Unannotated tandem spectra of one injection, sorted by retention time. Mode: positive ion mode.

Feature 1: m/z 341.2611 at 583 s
m/z,intensità
97.065,0.06
125.116,0.06
135.048,0.07
143.045,0.05
185.021,0.07
246.078,0.06
316.991,0.06
339.215,0.12
339.274,0.05
341.260,1.00

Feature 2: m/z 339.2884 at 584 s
m/z,intensità
122.105,1.00
135.117,0.80
158.089,0.70
167.973,0.81
178.962,0.82
201.122,0.71
215.070,0.92
319.903,0.75
321.205,0.84
339.290,0.75

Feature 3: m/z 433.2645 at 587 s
m/z,intensità
107.085,0.05
112.998,0.62
169.023,1.00
170.027,0.10
247.240,0.06

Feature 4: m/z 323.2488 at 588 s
m/z,intensità
95.082,0.15
107.085,0.22
109.098,0.09
119.082,0.10
121.097,0.17
129.068,0.13
157.098,0.08
163.145,0.10
210.181,1.00
211.188,0.25

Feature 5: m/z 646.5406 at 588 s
m/z,intensità
210.181,0.91
211.189,0.19
227.208,1.00
228.206,0.17
384.322,0.26
385.303,0.18
402.332,0.42
420.338,0.22
629.514,0.12
646.536,0.14

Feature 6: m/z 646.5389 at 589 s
m/z,intensità
210.182,0.96
211.183,0.37
227.207,1.00
384.322,0.21
385.306,0.18
386.304,0.35
402.327,0.34
403.319,0.26
629.513,0.24
646.536,0.21

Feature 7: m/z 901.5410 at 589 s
m/z,intensità
112.999,0.12
169.023,1.00
170.028,0.09
265.248,0.12
339.284,0.93
340.288,0.31
341.287,0.10
433.264,0.48
434.263,0.13
447.244,0.09

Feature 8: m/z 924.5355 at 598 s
m/z,intensità
134.981,0.05
169.021,0.05
301.147,0.06
339.287,0.12
473.262,1.00
474.012,0.04
474.264,0.40
475.277,0.07
662.261,0.04
922.007,0.07

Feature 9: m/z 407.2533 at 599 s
m/z,intensità
77.050,0.10
94.988,0.09
97.103,0.08
112.999,0.82
123.115,0.09
124.999,0.09
169.025,1.00
170.031,0.11
271.934,0.09
325.280,0.09

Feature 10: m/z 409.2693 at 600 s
m/z,intensità
80.936,0.08
94.987,0.13
109.099,0.10
113.000,1.00
139.016,0.14
141.000,0.07
169.025,1.00
170.027,0.13
211.034,0.07
343.080,0.08

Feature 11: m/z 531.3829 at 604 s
m/z,intensità
321.851,0.07
338.062,0.07
415.202,0.08
419.877,0.10
447.210,0.07
471.231,0.09
475.218,0.07
477.222,0.07
489.223,0.11
531.385,1.00

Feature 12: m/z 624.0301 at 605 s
m/z,intensità
477.987,0.05
540.004,0.12
622.028,1.00

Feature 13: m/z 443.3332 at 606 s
m/z,intensità
247.074,0.09
258.201,0.09
313.268,0.10
328.294,0.09
339.216,0.14
340.889,0.10
342.017,0.10
384.175,0.09
441.231,0.20
443.331,1.00

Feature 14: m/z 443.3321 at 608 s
m/z,intensità
113.001,0.10
133.930,0.08
150.139,0.08
154.933,0.17
238.931,0.08
328.293,0.09
360.999,0.09
379.184,0.08
441.333,0.08
443.333,1.00

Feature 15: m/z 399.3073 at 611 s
m/z,intensità
115.965,0.17
117.959,0.37
128.973,0.10
133.973,0.11
141.026,0.10
211.762,0.10
227.023,0.13
295.982,0.11
351.967,0.12
399.306,1.00

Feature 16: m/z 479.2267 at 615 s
m/z,intensità
109.113,0.03
113.000,0.03
150.948,0.03
169.026,0.06
194.959,0.03
211.025,0.04
337.199,0.04
365.306,0.03
476.096,0.04
479.227,1.00

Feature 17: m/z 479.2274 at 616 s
m/z,intensità
95.084,0.03
112.999,0.04
169.023,0.03
189.042,0.04
191.002,0.03
285.096,0.03
339.287,0.03
365.303,0.03
366.307,0.03
479.227,1.00

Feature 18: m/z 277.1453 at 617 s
m/z,intensità
86.050,0.08
104.116,0.08
121.028,0.12
144.059,0.08
149.022,1.00
153.987,0.09
178.920,0.08
185.930,0.08
187.938,0.08
192.915,0.13

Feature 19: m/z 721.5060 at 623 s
m/z,intensità
76.879,0.07
129.102,0.13
184.070,0.16
229.133,0.07
237.994,0.07
341.300,0.08
453.228,0.07
497.263,0.10
509.259,0.08
721.502,1.00

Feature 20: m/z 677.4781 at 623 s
m/z,intensità
142.952,0.04
169.026,0.05
184.071,0.12
210.910,0.04
257.151,0.04
309.172,0.04
381.239,0.05
426.887,0.04
664.519,0.04
677.477,1.00

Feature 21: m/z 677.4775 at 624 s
m/z,intensità
168.956,0.05
184.074,0.12
389.806,0.04
390.135,0.05
400.709,0.05
447.290,0.04
480.260,0.04
582.372,0.05
643.933,0.04
677.477,1.00

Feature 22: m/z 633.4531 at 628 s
m/z,intensità
284.895,0.06
288.912,0.05
321.235,0.05
324.908,0.06
329.906,0.05
459.058,0.05
491.221,0.05
497.262,0.13
592.167,0.06
633.452,1.00

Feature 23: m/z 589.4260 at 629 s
m/z,intensità
210.936,0.07
222.948,0.03
241.957,0.03
260.970,0.03
302.934,0.03
326.931,0.03
509.222,0.04
558.013,0.04
563.130,0.03
589.426,1.00

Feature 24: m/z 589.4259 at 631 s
m/z,intensità
188.923,0.05
201.116,0.05
242.952,0.06
244.956,0.07
308.882,0.05
327.190,0.05
431.809,0.05
537.172,0.05
558.015,0.07
589.426,1.00

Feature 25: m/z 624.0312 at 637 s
m/z,intensità
477.987,0.05
540.005,0.13
622.028,1.00

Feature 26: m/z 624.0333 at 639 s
m/z,intensità
477.988,0.05
540.005,0.11
622.029,1.00

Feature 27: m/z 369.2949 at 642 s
m/z,intensità
113.977,0.12
120.976,0.11
125.099,0.12
128.063,0.12
128.962,0.13
153.982,0.11
158.997,0.11
173.006,0.13
192.914,0.11
369.297,1.00

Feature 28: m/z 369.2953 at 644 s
m/z,intensità
105.069,0.13
128.108,0.13
142.940,0.15
157.113,0.16
189.019,0.13
199.032,0.16
201.043,0.13
321.211,0.25
326.216,0.14
369.295,1.00

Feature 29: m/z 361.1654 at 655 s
m/z,intensità
131.000,0.81
140.983,1.00
150.979,0.77
152.995,0.84
154.999,0.65
157.016,0.82
164.995,0.72
166.999,0.91
170.994,0.69
179.012,0.78

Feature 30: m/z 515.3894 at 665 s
m/z,intensità
155.020,0.13
168.002,0.12
169.026,0.18
196.127,0.12
204.064,0.12
301.138,0.13
341.302,0.21
377.051,0.14
403.040,0.14
515.385,1.00

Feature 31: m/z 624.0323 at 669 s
m/z,intensità
477.987,0.06
540.005,0.13
558.015,0.05
622.028,1.00

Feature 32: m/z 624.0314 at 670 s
m/z,intensità
477.987,0.06
540.004,0.14
558.015,0.04
622.028,1.00

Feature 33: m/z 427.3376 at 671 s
m/z,intensità
151.122,0.12
169.024,0.11
177.164,0.11
185.006,0.12
215.885,0.20
233.010,0.11
276.800,0.11
317.327,0.11
325.194,0.12
427.338,1.00

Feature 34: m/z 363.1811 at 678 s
m/z,intensità
157.013,0.39
164.996,0.47
166.998,0.60
170.994,1.00
174.990,0.64
185.009,0.66
189.004,0.69
199.000,0.43
213.040,0.50
229.033,0.41

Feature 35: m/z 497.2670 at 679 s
m/z,intensità
112.997,0.26
156.963,0.68
167.039,0.25
184.071,0.33
215.887,0.25
300.976,0.20
441.217,0.50
465.233,0.71
466.263,0.21
497.260,1.00

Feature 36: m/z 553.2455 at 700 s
m/z,intensità
129.102,0.12
140.069,0.14
181.048,0.14
184.075,0.12
191.175,0.18
258.955,0.13
259.096,0.12
395.071,0.13
404.770,0.14
553.245,1.00

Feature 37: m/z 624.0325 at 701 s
m/z,intensità
477.988,0.06
540.005,0.14
558.015,0.05
622.029,1.00

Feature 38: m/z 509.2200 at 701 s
m/z,intensità
117.073,0.05
153.987,0.05
191.088,0.05
231.051,0.05
293.992,0.05
296.992,0.06
365.268,0.05
387.834,0.06
485.173,0.05
509.219,1.00

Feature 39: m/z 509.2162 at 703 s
m/z,intensità
115.025,0.09
148.127,0.08
169.022,0.12
233.187,0.08
256.196,0.08
309.009,0.08
319.915,0.08
434.221,0.09
466.186,0.08
509.215,1.00

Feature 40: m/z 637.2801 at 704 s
m/z,intensità
147.110,0.12
337.010,0.57
393.072,0.56
469.102,0.13
525.161,0.54
526.159,0.19
581.219,1.00
582.222,0.39
583.226,0.12
637.278,0.32

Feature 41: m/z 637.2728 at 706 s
m/z,intensità
147.109,0.15
239.033,0.10
337.005,0.58
393.065,0.54
469.091,0.16
525.153,0.46
526.157,0.19
581.213,1.00
582.214,0.40
637.272,0.33

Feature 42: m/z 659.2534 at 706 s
m/z,intensità
203.912,0.03
302.141,0.02
321.219,0.03
391.140,0.03
508.865,0.03
526.151,0.05
583.215,0.03
639.284,0.05
657.424,0.03
659.253,1.00

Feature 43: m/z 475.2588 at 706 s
m/z,intensità
134.971,0.16
251.033,0.42
260.121,0.17
300.954,0.16
307.098,0.39
308.094,0.19
341.287,0.25
363.153,0.49
364.154,0.19
475.254,1.00

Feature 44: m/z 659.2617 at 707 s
m/z,intensità
139.982,0.04
165.084,0.04
310.155,0.05
314.141,0.05
332.244,0.04
335.096,0.04
392.148,0.05
455.747,0.04
616.156,0.07
659.261,1.00

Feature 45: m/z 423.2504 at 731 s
m/z,intensità
156.979,0.54
158.994,0.82
170.995,0.66
173.009,1.00
174.991,0.83
184.985,0.71
185.009,0.50
189.005,0.93
199.024,0.67
359.203,0.52

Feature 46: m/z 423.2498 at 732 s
m/z,intensità
158.993,0.74
170.994,0.80
173.009,1.00
174.990,0.71
185.010,0.47
187.007,0.48
189.004,0.69
195.065,0.52
199.023,0.80
341.196,0.67

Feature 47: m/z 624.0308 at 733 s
m/z,intensità
477.987,0.06
540.005,0.12
558.013,0.04
622.029,1.00

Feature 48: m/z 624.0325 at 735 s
m/z,intensità
477.988,0.05
540.004,0.12
558.015,0.04
622.029,1.00

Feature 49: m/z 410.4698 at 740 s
m/z,intensità
113.001,0.11
143.004,0.12
172.993,0.11
185.013,0.09
187.000,0.13
211.072,0.11
214.251,0.15
235.096,0.10
242.281,0.11
410.470,1.00

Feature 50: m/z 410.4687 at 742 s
m/z,intensità
107.090,0.11
140.997,0.17
149.130,0.13
170.988,0.15
174.987,0.12
185.013,0.17
187.002,0.16
227.059,0.17
242.285,0.11
410.471,1.00

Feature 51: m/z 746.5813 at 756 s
m/z,intensità
95.087,0.13
138.055,0.08
184.075,1.00
185.076,0.10
205.093,0.08
265.262,0.09
267.271,0.13
310.295,0.09
605.552,0.47
606.557,0.42

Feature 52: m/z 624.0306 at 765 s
m/z,intensità
477.988,0.05
540.005,0.13
558.016,0.04
622.028,1.00

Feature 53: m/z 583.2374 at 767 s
m/z,intensità
168.040,0.05
197.055,0.05
211.201,0.04
227.122,0.04
267.937,0.04
318.057,0.04
336.940,0.04
542.784,0.04
558.009,0.05
583.239,1.00

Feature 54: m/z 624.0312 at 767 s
m/z,intensità
477.987,0.06
540.004,0.12
558.014,0.04
622.028,1.00

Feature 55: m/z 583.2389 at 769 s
m/z,intensità
207.958,0.07
301.213,0.07
364.175,0.06
413.975,0.05
449.328,0.06
468.218,0.07
475.994,0.08
512.357,0.06
558.017,0.12
583.239,1.00

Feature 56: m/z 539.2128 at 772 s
m/z,intensità
125.039,0.11
150.139,0.11
184.067,0.11
186.893,0.10
199.148,0.10
212.075,0.10
251.269,0.11
312.987,0.11
343.028,0.10
539.213,1.00

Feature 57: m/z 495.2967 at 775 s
m/z,intensità
78.097,0.09
146.912,0.09
161.057,0.09
184.073,0.17
185.009,0.10
253.941,0.10
302.159,0.11
449.206,0.09
493.231,0.09
495.300,1.00

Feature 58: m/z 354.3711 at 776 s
m/z,intensità
148.083,0.10
162.992,0.11
166.996,0.10
184.071,0.33
213.115,0.11
214.251,0.09
264.268,0.10
284.294,0.43
285.296,0.16
354.371,1.00

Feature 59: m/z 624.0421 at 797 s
m/z,intensità
477.997,0.05
540.014,0.12
558.023,0.04
622.039,1.00

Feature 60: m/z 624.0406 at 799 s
m/z,intensità
477.994,0.06
540.012,0.13
558.024,0.05
622.037,1.00

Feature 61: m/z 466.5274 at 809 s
m/z,intensità
113.000,0.11
171.010,0.12
183.039,0.19
187.041,0.10
199.000,0.10
284.811,0.09
293.300,0.10
299.348,0.10
464.446,0.12
466.531,1.00

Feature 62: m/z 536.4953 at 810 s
m/z,intensità
81.904,0.07
250.252,0.15
252.262,0.16
256.260,0.07
262.249,1.00
263.253,0.23
264.264,0.55
265.269,0.14
280.264,0.14
282.273,0.08

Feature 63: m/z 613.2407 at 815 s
m/z,intensità
85.943,0.06
130.915,0.07
139.116,0.07
147.056,0.08
149.047,0.06
179.138,0.07
185.889,0.06
192.010,0.08
217.154,0.07
613.242,1.00

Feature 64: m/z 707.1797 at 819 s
m/z,intensità
184.077,0.26
285.012,0.11
313.279,0.12
314.277,0.11
343.013,0.17
355.073,0.17
356.074,0.19
357.078,0.13
359.034,0.21
707.179,1.00

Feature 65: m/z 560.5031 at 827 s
m/z,intensità
107.876,0.06
114.090,0.05
150.130,0.05
183.138,0.05
233.075,0.05
328.159,0.06
390.691,0.05
515.437,0.07
558.509,0.07
560.502,1.00

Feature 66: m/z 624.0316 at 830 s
m/z,intensità
477.988,0.05
540.005,0.11
622.028,1.00

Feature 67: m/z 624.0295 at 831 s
m/z,intensità
477.987,0.05
540.001,0.12
558.012,0.05
622.026,1.00

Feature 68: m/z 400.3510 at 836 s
m/z,intensità
172.043,0.10
176.008,0.11
243.882,0.11
284.261,0.11
302.139,0.11
317.207,0.11
333.955,0.11
347.983,0.10
398.301,0.11
400.352,1.00

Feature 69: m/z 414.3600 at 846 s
m/z,intensità
162.042,0.10
163.907,0.08
194.063,0.10
246.173,0.08
270.057,0.09
313.213,0.08
327.223,0.08
347.187,0.09
365.200,0.08
414.358,1.00

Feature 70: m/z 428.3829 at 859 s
m/z,intensità
101.133,0.08
121.061,0.08
131.916,0.07
185.007,0.07
188.998,0.06
245.100,0.07
327.231,0.12
372.334,0.07
382.253,0.06
428.382,1.00

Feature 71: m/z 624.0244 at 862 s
m/z,intensità
475.984,0.04
477.981,0.05
539.999,0.14
558.009,0.04
622.022,1.00

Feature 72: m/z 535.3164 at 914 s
m/z,intensità
153.037,0.16
156.962,0.15
158.964,0.23
220.208,0.15
289.165,0.16
308.991,0.15
344.220,0.17
403.195,0.16
477.462,0.18
535.315,1.00

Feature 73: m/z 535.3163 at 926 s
m/z,intensità
147.015,0.13
162.048,0.12
185.132,0.13
245.085,0.13
301.136,0.12
301.206,0.18
355.250,0.13
368.131,0.11
532.501,0.13
535.317,1.00

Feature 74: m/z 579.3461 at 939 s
m/z,intensità
156.078,0.11
184.884,0.10
207.946,0.11
248.101,0.11
319.223,0.12
320.239,0.11
410.172,0.13
523.369,0.11
552.270,0.15
579.342,1.00

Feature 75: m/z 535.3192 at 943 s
m/z,intensità
162.045,0.14
176.076,0.15
236.878,0.13
255.058,0.12
301.136,0.23
356.168,0.14
487.841,0.13
533.322,0.16
533.477,0.26
535.319,1.00

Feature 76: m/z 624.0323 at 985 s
m/z,intensità
477.990,0.05
540.005,0.11
558.015,0.05
622.029,1.00

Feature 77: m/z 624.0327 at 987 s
m/z,intensità
477.987,0.05
540.004,0.12
622.029,1.00

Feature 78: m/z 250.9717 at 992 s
m/z,intensità
104.108,0.14
115.959,1.00
117.959,0.23
133.970,0.38
134.990,0.09
166.914,0.10
167.919,0.17
203.876,0.16
213.902,0.10
235.874,0.11

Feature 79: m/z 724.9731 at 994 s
m/z,intensità
120.080,0.18
541.011,0.16
619.963,0.17
622.025,0.24
683.953,0.22
701.958,1.00
702.967,0.14
703.955,0.40
711.952,0.22
713.967,0.18

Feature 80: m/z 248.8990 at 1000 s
m/z,intensità
111.894,0.11
111.968,0.14
113.964,0.37
115.959,1.00
124.087,0.26
148.085,0.14
172.859,0.18
174.902,0.16
190.876,0.15
203.923,0.12

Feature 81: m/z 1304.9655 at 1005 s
m/z,intensità
622.021,0.18
683.953,0.19
685.950,0.20
701.958,1.00
702.052,0.12
702.969,0.17
703.955,0.50
705.972,0.15
711.955,0.15
1304.974,0.15

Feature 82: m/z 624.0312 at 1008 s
m/z,intensità
477.987,0.04
540.004,0.11
622.029,1.00

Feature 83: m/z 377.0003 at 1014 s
m/z,intensità
113.963,0.23
115.959,1.00
133.969,0.38
247.929,0.40
289.945,0.24
331.945,0.24
335.164,0.37
353.171,0.23
353.223,0.22
355.201,0.22

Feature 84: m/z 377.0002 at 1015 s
m/z,intensità
115.959,1.00
133.970,0.28
237.050,0.24
245.932,0.34
331.953,0.42
335.166,0.39
337.177,0.26
355.191,0.24
355.946,0.23
373.958,0.23

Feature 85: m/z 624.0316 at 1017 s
m/z,intensità
477.986,0.05
540.004,0.11
622.029,1.00

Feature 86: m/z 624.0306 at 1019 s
m/z,intensità
477.987,0.05
540.004,0.13
558.014,0.04
622.029,1.00

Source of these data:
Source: Homo sapiens
Mass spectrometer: maXis
Method: aqueous extract, maXis
Material: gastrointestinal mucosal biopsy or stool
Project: Human dataset
Accession: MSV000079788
